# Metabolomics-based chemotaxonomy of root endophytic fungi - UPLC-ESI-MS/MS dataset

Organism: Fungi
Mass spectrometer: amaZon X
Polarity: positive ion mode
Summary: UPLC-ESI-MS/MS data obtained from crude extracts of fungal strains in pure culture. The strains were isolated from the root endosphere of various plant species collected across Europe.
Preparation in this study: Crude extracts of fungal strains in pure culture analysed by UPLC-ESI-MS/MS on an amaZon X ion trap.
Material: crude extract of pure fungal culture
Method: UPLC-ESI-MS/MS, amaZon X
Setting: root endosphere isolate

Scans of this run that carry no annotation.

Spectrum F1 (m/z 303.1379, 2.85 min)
166.217: 5.2
194.969: 6.5
257.066: 5.9
273.025: 4.7
279.999: 4.6
280.804: 38.8
283.062: 41.9
284.133: 13.1
285.074: 100.0
286.120: 10.1

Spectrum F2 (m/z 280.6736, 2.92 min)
153.093: 11.5
180.059: 100.0
181.136: 4.9
182.032: 11.6
208.167: 5.9
245.010: 4.5
249.185: 6.2
252.120: 4.8
262.074: 10.2
263.179: 15.4

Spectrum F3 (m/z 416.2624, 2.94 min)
226.027: 21.1
228.028: 26.4
245.097: 86.3
360.061: 100.0
370.180: 20.5
387.755: 20.5
397.112: 42.2
397.345: 37.1
398.185: 20.0
399.080: 24.7

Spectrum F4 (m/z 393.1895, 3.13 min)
148.984: 89.6
249.139: 26.1
251.162: 35.3
267.123: 36.6
268.184: 100.0
279.079: 43.5
334.188: 27.5
376.091: 34.1
376.326: 34.7
377.203: 48.2

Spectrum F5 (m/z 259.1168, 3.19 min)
129.005: 42.9
130.056: 53.0
132.991: 35.0
161.109: 30.0
173.986: 100.0
212.042: 26.8
228.990: 29.2
239.075: 58.2
240.097: 81.8
240.919: 33.4

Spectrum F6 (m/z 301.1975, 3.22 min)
278.778: 4.7
281.020: 19.1
283.086: 100.0
284.057: 16.4

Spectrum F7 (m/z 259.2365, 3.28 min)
121.085: 39.3
162.022: 41.0
163.118: 60.3
174.014: 75.8
179.151: 50.1
200.007: 51.4
238.866: 36.9
240.266: 83.7
241.058: 100.0
241.983: 56.8

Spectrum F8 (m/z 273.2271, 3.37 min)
144.056: 28.7
211.044: 6.9
212.197: 7.3
225.031: 8.1
231.219: 10.7
237.162: 12.1
254.104: 19.2
255.046: 100.0
256.041: 17.0
256.205: 6.6

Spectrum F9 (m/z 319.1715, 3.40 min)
258.096: 23.4
267.000: 23.7
283.073: 58.3
284.130: 18.2
289.128: 12.0
289.935: 10.7
290.204: 28.8
299.127: 41.7
300.058: 27.1
301.094: 100.0

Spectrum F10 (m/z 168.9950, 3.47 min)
121.085: 100.0
139.048: 7.5
139.897: 56.6
149.031: 57.6

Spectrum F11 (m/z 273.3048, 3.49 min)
144.068: 100.0
150.983: 17.2
202.106: 11.9
228.161: 14.6
229.069: 19.6
237.268: 13.2
253.184: 13.5
254.133: 46.2
255.049: 71.9
256.115: 55.0

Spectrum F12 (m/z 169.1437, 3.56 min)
107.135: 5.1
108.959: 84.8
125.140: 92.1
126.895: 29.6
138.990: 100.0
144.927: 52.6
149.146: 46.9
150.928: 43.6

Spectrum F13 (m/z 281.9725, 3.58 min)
146.988: 10.7
153.120: 11.6
180.058: 100.0
182.063: 13.7
247.262: 24.4
249.071: 9.3
262.048: 8.8
263.150: 11.5
264.044: 10.3
265.207: 26.4

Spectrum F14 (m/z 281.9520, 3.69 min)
149.069: 10.7
180.027: 100.0
181.076: 6.1
182.106: 12.5
247.220: 25.6
248.088: 6.6
262.063: 11.8
262.984: 8.7
263.243: 6.5
265.231: 18.5

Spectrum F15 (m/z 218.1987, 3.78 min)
142.111: 25.3
150.048: 100.0
162.052: 54.1
165.147: 20.5
181.159: 20.7
183.053: 15.6
189.043: 34.7
199.032: 70.3
200.096: 33.0
200.963: 79.4

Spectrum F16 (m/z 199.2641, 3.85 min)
100.130: 43.3
115.082: 20.0
128.109: 87.0
139.050: 7.0
140.113: 51.6
144.116: 7.7
158.932: 11.3
167.928: 7.1
171.142: 100.0
180.985: 8.1

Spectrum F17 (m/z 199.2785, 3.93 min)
100.099: 60.9
115.116: 25.0
139.022: 36.9
158.954: 23.2
161.052: 26.1
163.058: 23.9
171.120: 41.0
176.991: 29.6
179.084: 100.0
181.121: 51.9

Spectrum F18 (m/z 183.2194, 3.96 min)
129.138: 19.2
139.084: 17.2
141.986: 31.3
143.960: 15.0
146.178: 20.5
147.099: 21.9
159.905: 28.7
163.115: 100.0
164.034: 24.3
165.088: 27.9

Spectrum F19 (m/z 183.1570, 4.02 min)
121.154: 18.3
122.978: 8.5
139.072: 19.8
141.913: 18.8
142.092: 7.2
154.085: 15.4
159.928: 16.3
163.047: 100.0
164.012: 32.9
164.963: 17.3

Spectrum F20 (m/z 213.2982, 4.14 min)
115.022: 16.8
167.017: 14.1
175.135: 67.5
183.144: 25.8
184.074: 37.1
185.201: 21.5
193.125: 42.6
193.990: 17.3
195.050: 100.0
195.980: 14.8

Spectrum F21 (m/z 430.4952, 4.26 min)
145.141: 28.9
178.181: 36.0
197.051: 38.5
267.088: 53.0
398.282: 100.0
411.013: 31.1
411.220: 35.3
412.264: 88.6
413.109: 52.9
415.279: 74.0

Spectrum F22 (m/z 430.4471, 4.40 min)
358.208: 29.2
384.103: 29.7
386.247: 100.0
399.069: 25.5
411.187: 47.1
412.303: 86.1
412.877: 28.1
413.168: 36.8
415.125: 25.9
428.310: 42.0

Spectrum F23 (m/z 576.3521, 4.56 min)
183.127: 17.3
211.109: 33.5
251.113: 52.3
326.157: 87.0
327.273: 18.3
461.220: 100.0
462.266: 30.8
512.985: 11.9
529.061: 12.0
558.150: 14.3

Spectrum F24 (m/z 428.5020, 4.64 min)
263.034: 13.1
367.206: 16.5
395.150: 14.6
409.262: 100.0
409.502: 13.2
410.249: 59.3
411.156: 26.9
412.207: 31.7
413.214: 27.4
414.247: 15.9

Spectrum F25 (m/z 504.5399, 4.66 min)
177.049: 8.3
205.004: 14.3
265.074: 6.2
399.150: 7.3
459.236: 58.2
460.213: 13.1
469.155: 11.3
469.994: 7.3
487.212: 100.0
488.196: 29.4

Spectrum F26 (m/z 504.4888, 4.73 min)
177.095: 8.8
457.910: 9.8
459.187: 44.3
460.266: 13.9
468.986: 7.4
469.229: 14.2
486.101: 18.8
487.172: 100.0
488.088: 16.2
488.286: 9.3

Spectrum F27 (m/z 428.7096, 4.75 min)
267.084: 24.5
310.150: 17.2
384.178: 24.1
398.165: 14.8
409.239: 100.0
410.204: 63.7
410.983: 15.3
411.226: 28.3
412.220: 32.1
413.247: 41.0

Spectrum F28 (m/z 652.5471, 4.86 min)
244.056: 27.3
410.089: 21.1
411.100: 27.2
440.226: 28.0
476.048: 20.7
604.878: 22.1
605.735: 22.0
615.036: 19.9
635.256: 100.0
636.151: 23.2

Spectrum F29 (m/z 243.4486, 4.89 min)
132.116: 9.5
168.120: 41.7
172.068: 100.0
174.071: 14.2
186.040: 59.3
200.019: 43.3
216.056: 62.4
223.062: 80.1
224.006: 10.1
225.135: 24.7

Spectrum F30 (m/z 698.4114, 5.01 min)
679.861: 100.0
680.846: 27.5
681.793: 70.2
